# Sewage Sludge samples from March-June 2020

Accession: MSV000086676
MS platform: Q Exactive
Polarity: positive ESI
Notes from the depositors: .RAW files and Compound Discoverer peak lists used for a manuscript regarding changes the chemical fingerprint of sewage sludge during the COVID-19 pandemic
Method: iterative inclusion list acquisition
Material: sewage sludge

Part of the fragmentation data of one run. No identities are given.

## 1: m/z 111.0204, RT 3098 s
97.0099 = 999 / 88.0047 = 360 / 106.0151 = 219 / 111.0210 = 56 / 78.9950 = 27 / 78.9993 = 19 / 57.9358 = 18 / 52.9179 = 12 / 62.0482 = 12

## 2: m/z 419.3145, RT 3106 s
149.0231 = 999 / 71.0863 = 697 / 57.0708 = 400 / 85.1018 = 344 / 127.1483 = 36 / 167.0340 = 27 / 92.0143 = 23 / 53.0031 = 22 / 92.0093 = 21 / 361.7057 = 16 / 275.1629 = 16 / 263.0476 = 13

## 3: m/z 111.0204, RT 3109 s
97.0099 = 999 / 88.0047 = 442 / 106.0151 = 200 / 111.0207 = 48 / 78.9950 = 32 / 57.9356 = 17 / 78.9992 = 16 / 92.0143 = 16

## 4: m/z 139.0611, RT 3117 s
116.9720 = 999 / 139.0610 = 522 / 69.0455 = 362 / 115.9642 = 266 / 57.9356 = 187 / 111.0667 = 78 / 121.0391 = 43 / 98.9618 = 38 / 101.1371 = 35

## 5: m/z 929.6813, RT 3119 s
483.3430 = 999 / 469.3278 = 944 / 455.3144 = 131 / 681.2312 = 82 / 172.1644 = 77 / 915.7313 = 74 / 371.1164 = 68

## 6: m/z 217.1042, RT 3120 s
217.1046 = 999 / 170.3211 = 105 / 92.0114 = 104 / 75.6767 = 77 / 75.6592 = 58 / 75.7141 = 57 / 88.3164 = 56 / 91.1495 = 56 / 60.0817 = 53 / 55.4825 = 51

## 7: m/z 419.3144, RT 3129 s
149.0232 = 999 / 71.0863 = 570 / 57.0708 = 415 / 85.1018 = 263 / 167.0335 = 32 / 127.1481 = 29 / 53.0031 = 17 / 351.8862 = 17

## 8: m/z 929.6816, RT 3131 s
483.3430 = 999 / 469.3277 = 828 / 455.3111 = 134 / 434.1077 = 76 / 680.7355 = 74 / 313.7435 = 73 / 867.9360 = 70 / 203.1905 = 61 / 92.0104 = 61

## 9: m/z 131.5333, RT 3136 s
97.0099 = 999 / 121.9662 = 693 / 62.9299 = 621 / 88.0047 = 369 / 106.0152 = 185 / 115.9642 = 113 / 86.0970 = 97 / 92.0116 = 85 / 60.0452 = 51

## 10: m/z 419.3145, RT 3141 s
149.0231 = 999 / 71.0863 = 593 / 57.0708 = 385 / 85.1017 = 367 / 167.0342 = 38 / 92.0089 = 29 / 127.1482 = 29 / 92.0136 = 29 / 366.6751 = 25 / 113.0955 = 23 / 298.8759 = 21 / 204.2046 = 21

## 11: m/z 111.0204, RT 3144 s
97.0099 = 999 / 88.0048 = 440 / 106.0151 = 252 / 111.0210 = 48 / 78.9949 = 28 / 57.9357 = 20

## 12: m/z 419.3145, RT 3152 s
149.0231 = 999 / 71.0863 = 630 / 57.0707 = 363 / 85.1017 = 315 / 133.0181 = 30 / 76.9778 = 28 / 357.9063 = 28 / 265.1818 = 28 / 167.0336 = 26
